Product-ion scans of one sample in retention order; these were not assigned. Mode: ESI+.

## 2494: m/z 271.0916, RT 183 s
139.052	100
122.025	67
136.061	23
96.925	17
73.031	12
137.063	12
57.032	6
61.028	6
69.033	6
85.025	6
138.063	6
200.071	6
271.088	6

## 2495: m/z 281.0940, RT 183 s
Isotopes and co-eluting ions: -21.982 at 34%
120.082	100
135.022	100
88.021	67
116.016	67
132.075	67
136.056	67
144.078	67
178.073	67
178.088	67
74.002	33
100.026	33
120.039	33
120.071	33
128.059	33
145.092	33
161.032	33
177.030	33
233.064	33
281.097	33

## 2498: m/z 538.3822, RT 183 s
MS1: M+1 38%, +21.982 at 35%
184.067	100
104.112	79
520.371	41
264.264	25
186.072	8
252.278	8
258.094	8
264.278	8
281.053	8
282.277	8
355.316	8
520.313	8

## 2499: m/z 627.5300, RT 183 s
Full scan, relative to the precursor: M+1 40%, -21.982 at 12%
627.528	100
341.310	48
67.052	14
91.054	14
104.109	14
133.109	14
136.056	14
269.224	14
339.288	14
341.333	14
362.087	14
81.065	7
95.088	7
119.087	7
131.091	7
203.182	7
267.270	7
284.986	7
339.314	7
340.298	7
363.079	7
395.315	7

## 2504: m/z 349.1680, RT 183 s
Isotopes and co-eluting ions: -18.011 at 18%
122.070	100
206.127	87
144.046	52
57.070	17
124.080	17
124.089	17

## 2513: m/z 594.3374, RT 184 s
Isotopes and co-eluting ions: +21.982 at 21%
568.338	100
184.070	43
104.112	34
550.339	26
86.092	17
266.095	17
284.105	17
86.100	9
136.054	9
166.055	9
166.064	9
184.082	9
266.077	9
266.109	9
283.096	9
310.085	9
420.656	9
476.246	9
566.587	9

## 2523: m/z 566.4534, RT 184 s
566.460	100
104.101	61
184.076	36
274.798	24
507.235	24
548.412	24
124.997	12
184.061	12
254.074	12
507.270	12
548.317	12

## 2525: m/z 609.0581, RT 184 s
570.357	100
104.110	80
104.101	40
184.074	40
552.326	40
552.352	40
552.382	20
591.152	20

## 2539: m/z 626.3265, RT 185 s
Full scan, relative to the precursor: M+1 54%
626.329	100
362.079	61
344.067	19
339.277	14
285.001	10
340.290	10
344.101	10
546.377	10
86.096	7
104.104	7
266.093	7
288.041	7
339.298	7
546.328	7
67.056	3
97.096	3
107.082	3
131.088	3
137.128	3
166.064	3
184.069	3
208.079	3

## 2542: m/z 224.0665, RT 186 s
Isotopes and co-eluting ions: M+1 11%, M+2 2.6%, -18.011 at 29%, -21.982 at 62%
55.016	100
84.050	100
110.025	100
164.052	100
96.007	67
113.033	67
41.035	33
42.033	33
44.050	33
57.031	33
70.022	33
72.040	33
72.049	33
80.046	33
83.039	33
91.054	33
94.021	33
108.039	33
108.048	33
110.016	33
121.029	33
121.038	33

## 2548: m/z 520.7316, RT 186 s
184.070	100
104.107	67
502.323	15
264.269	6
86.099	4
258.113	4
337.287	3
125.002	2
166.062	2
282.289	2
443.262	2
60.080	1
71.072	1
105.109	1
252.269	1
266.111	1
510.370	1

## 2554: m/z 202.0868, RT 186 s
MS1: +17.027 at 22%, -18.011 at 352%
156.078	100
184.088	46
128.057	35
115.052	12
130.065	12
157.080	12

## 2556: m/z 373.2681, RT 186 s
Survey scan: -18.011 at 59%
137.071	100
145.070	100
84.055	67
106.053	67
136.054	67
136.064	67
137.053	67
85.096	33
95.078	33
104.112	33
116.036	33
211.200	33
266.985	33
337.259	33
355.279	33

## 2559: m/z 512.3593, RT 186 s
104.107	100
512.360	100
184.067	50
186.080	50
104.114	25
105.106	25
106.114	25
184.080	25
185.073	25
185.096	25
494.327	25
494.365	25
504.309	25

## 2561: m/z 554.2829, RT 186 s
522.357	100
104.104	80
184.076	71
504.347	25
504.366	18
179.030	9
554.279	9
88.066	6
338.047	6
339.285	6
339.303	6
445.273	6
504.388	6
536.311	6
125.005	3
181.029	3
258.101	3
285.048	3
338.054	3
340.029	3
393.041	3
395.050	3

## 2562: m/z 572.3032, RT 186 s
572.305	100
184.072	67
262.047	67
86.097	33
104.103	33
105.110	33
136.051	33
186.074	33
299.099	33
314.119	33
353.045	33
362.084	33
362.111	33

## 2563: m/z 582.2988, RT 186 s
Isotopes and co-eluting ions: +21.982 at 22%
104.112	100
582.302	60
96.928	20
242.007	20
524.222	20
564.275	20

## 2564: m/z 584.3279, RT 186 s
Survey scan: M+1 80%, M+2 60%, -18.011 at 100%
584.332	100
104.102	50
184.065	50
566.340	50
116.891	25
371.222	25
566.317	25

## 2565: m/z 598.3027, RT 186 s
598.304	100
104.103	40
262.049	40
362.090	40
104.112	20
112.892	20
344.067	20
362.068	20
364.720	20
482.258	20

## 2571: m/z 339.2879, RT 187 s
55.055	100
57.070	100
81.068	100
83.086	100
95.084	100
179.038	100
41.039	67
57.034	67
67.054	67
69.066	67
71.088	67
93.068	67
97.102	67
99.087	67
107.089	67
109.094	67
121.094	67
123.113	67
83.047	33
85.102	33
97.110	33
109.108	33

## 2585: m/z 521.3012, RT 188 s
104.106	100
184.069	93
105.112	35
503.338	28
185.075	22
86.094	8
283.109	8
166.062	6
265.092	6
508.347	6
125.000	4
258.104	4
265.120	4
338.282	4
444.245	4
490.337	4
57.070	2
60.079	2
86.103	2
104.851	2
252.261	2
258.126	2

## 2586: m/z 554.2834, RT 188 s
104.104	100
242.020	14
338.057	14
179.036	9
184.069	9
287.028	9
391.058	9
393.036	9
446.054	9
448.035	9
495.197	9
88.061	5
177.036	5
179.025	5
181.033	5
240.091	5
287.047	5
338.042	5
380.696	5
395.039	5
415.207	5
444.058	5

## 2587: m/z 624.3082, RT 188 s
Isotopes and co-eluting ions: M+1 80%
362.074	100
624.305	100
104.104	33
184.073	33
338.052	33
472.559	33

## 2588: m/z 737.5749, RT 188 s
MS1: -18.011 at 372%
184.067	100
471.554	50

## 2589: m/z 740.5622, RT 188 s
177.107	100

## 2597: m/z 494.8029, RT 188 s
184.073	100
104.104	78
476.308	13
86.098	5
258.108	4
311.255	3
124.996	3
417.236	2
60.079	1
185.086	1

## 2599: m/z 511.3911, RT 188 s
104.109	100
105.108	76
511.397	63
184.071	62
493.335	20
105.119	14
185.077	14
60.078	7
86.091	7
124.992	7
136.059	7
185.088	7
266.098	7
506.325	7

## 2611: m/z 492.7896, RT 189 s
104.110	100
184.076	92
86.095	27
125.003	27
185.071	27
474.289	27
60.078	13
105.112	13
136.063	13

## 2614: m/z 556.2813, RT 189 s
104.106	100
184.076	96
496.338	72
496.317	36
478.338	22
478.319	17
478.295	13
258.115	9
313.261	9
313.276	9
340.049	9
538.279	9
86.096	4
89.058	4
90.058	4
105.103	4
133.073	4
133.086	4
179.046	4
181.033	4
312.105	4
324.738	4

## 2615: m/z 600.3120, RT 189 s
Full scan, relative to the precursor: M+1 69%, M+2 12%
600.310	100
362.074	47
184.073	16
344.065	12
344.086	12
266.086	8
346.083	8
361.080	8
362.122	8
133.078	4
208.069	4
208.087	4
221.133	4
288.038	4
303.022	4
313.278	4
314.286	4
363.085	4
368.711	4
415.244	4
426.669	4
564.292	4

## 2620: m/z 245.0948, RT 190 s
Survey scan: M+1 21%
116.016	100
113.033	49
142.071	40
58.998	30
126.102	18
144.009	18
84.082	12
86.004	12
86.981	12
88.025	12
144.022	12
162.029	12
71.009	6
73.013	6
88.016	6
96.006	6
100.016	6
111.043	6
126.090	6
130.054	6
130.085	6
142.039	6

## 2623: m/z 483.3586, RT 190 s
104.106	100
483.354	62
184.076	49
105.109	33
185.073	19
465.292	11
57.066	7
124.996	7
300.259	7
465.326	7
465.356	7
86.096	4
87.090	4
89.055	4
136.053	4
258.110	4
259.130	4
311.257	4
342.287	4
342.305	4
476.324	4

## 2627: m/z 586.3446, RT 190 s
184.067	100
184.088	67
489.223	67
568.335	67
104.100	33
104.109	33
362.058	33
362.079	33
465.216	33
550.330	33
568.359	33

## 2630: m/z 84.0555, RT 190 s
57.051	100
84.054	67
43.032	33

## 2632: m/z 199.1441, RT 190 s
199.147	100
83.056	75
45.037	50
141.098	50
155.109	50
55.053	25
59.047	25
80.943	25
111.043	25
111.087	25
111.094	25
128.049	25
137.109	25
141.111	25
181.127	25

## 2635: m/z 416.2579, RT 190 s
136.055	100
85.032	67
238.214	67
296.209	67
416.258	67
84.052	33
85.024	33
85.099	33
119.082	33
120.088	33
129.050	33
194.065	33
284.058	33
296.195	33
312.128	33

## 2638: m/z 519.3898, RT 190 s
184.076	100
283.109	46
104.105	15
136.058	15
166.053	15
185.083	15
265.083	15
265.104	15
458.199	15
459.265	15
501.304	15

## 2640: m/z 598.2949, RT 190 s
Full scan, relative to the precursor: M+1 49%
598.301	100
362.085	50
344.081	32
285.001	13
288.055	13
308.748	13
104.107	6
136.066	6
200.096	6
266.093	6
303.005	6
303.020	6
306.764	6
322.735	6
344.094	6
356.289	6
366.706	6
369.329	6
406.689	6
537.122	6
580.270	6

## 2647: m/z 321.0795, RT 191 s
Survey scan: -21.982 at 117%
143.034	100
55.053	50
83.049	50
111.040	50
155.074	50

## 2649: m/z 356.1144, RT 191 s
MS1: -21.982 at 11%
152.063	100
155.068	100
173.085	100
59.057	50
111.043	50
173.070	50
262.022	50
321.084	50

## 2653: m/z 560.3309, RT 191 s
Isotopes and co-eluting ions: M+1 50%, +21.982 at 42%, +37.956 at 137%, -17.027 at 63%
184.073	100
104.112	75
184.061	75
560.331	75
324.730	50
542.332	50
262.051	25
326.729	25

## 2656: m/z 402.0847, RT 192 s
166.071	100
84.056	50
152.056	50
269.091	50
368.193	50

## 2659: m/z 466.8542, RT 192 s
184.080	100
104.097	50
136.055	50

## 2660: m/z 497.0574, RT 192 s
104.109	100
184.069	83
185.073	28
479.325	28
105.106	21
479.352	21
105.118	14
322.733	14
86.095	7
96.923	7
187.078	7

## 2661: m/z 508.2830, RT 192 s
104.102	100
184.073	48
367.328	32
44.052	16
142.021	16
367.350	16
490.318	16

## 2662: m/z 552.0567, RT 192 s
283.043	100
338.042	100
338.065	100
446.063	100
177.032	67
177.052	67
179.036	67
340.057	67
393.050	67
444.053	67
499.047	67
71.034	33
88.062	33
104.100	33
184.067	33
230.045	33
285.039	33
285.056	33
287.031	33
336.050	33
340.026	33
340.042	33

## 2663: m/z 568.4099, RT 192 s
568.409	100
184.086	60
184.063	40
104.103	20

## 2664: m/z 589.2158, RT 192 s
119.082	100
309.097	100

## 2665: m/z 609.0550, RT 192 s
312.553	100

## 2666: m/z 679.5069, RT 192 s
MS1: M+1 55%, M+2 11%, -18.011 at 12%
661.477	100
661.506	100
661.532	100

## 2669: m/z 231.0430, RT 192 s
86.004	100
116.010	100
128.013	100
43.016	67
58.996	67
55.052	33
98.096	33
143.022	33
143.034	33
190.117	33

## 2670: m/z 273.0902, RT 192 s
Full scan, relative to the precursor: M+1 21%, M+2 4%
273.093	100
255.072	3
217.093	2
217.110	2
218.059	2
226.075	2
231.076	2
232.152	2
258.070	2

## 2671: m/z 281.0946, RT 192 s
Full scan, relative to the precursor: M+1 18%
120.042	100
178.080	100
91.053	67
120.033	67
120.050	67
120.079	67
120.090	67
135.026	67
116.016	33
116.048	33
131.043	33
136.061	33
144.083	33
161.037	33

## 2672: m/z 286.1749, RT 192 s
84.054	100
226.151	100
72.082	50
73.069	50
85.076	50
111.038	50
136.063	50
166.064	50

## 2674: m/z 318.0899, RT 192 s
130.058	100
130.070	50
162.016	50
215.057	50
215.069	50

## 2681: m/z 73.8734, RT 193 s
46.066	100
44.051	48
53.017	44
52.009	23
40.006	18
41.017	18
54.013	18
42.027	12
42.035	12
41.039	6
42.010	6
43.921	6
53.925	6
73.873	6

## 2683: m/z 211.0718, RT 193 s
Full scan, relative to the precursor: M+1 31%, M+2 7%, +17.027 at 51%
141.065	100
71.057	50
74.098	50
81.070	50
107.089	50
152.056	50

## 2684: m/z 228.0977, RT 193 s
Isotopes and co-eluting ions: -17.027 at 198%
141.068	100
169.058	18
211.063	18
68.049	9

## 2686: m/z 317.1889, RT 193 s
80.947	100
254.159	100
76.013	50
95.083	50

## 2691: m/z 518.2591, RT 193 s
475.217	100
96.916	50
184.069	50
262.242	50
262.261	50

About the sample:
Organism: Homo sapiens
Mass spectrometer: ABI Sciex 6600 TripleTOF
Sample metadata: strain: PLC/PRF/5 (PLC) hepatocellular carcinoma cell line; genotype: circLARP2 knockout; material: Cultured cells; chromatography: HILIC; ACQUITY UPLC BEH Amide (100 x 2.1mm,1.7um)
Dataset: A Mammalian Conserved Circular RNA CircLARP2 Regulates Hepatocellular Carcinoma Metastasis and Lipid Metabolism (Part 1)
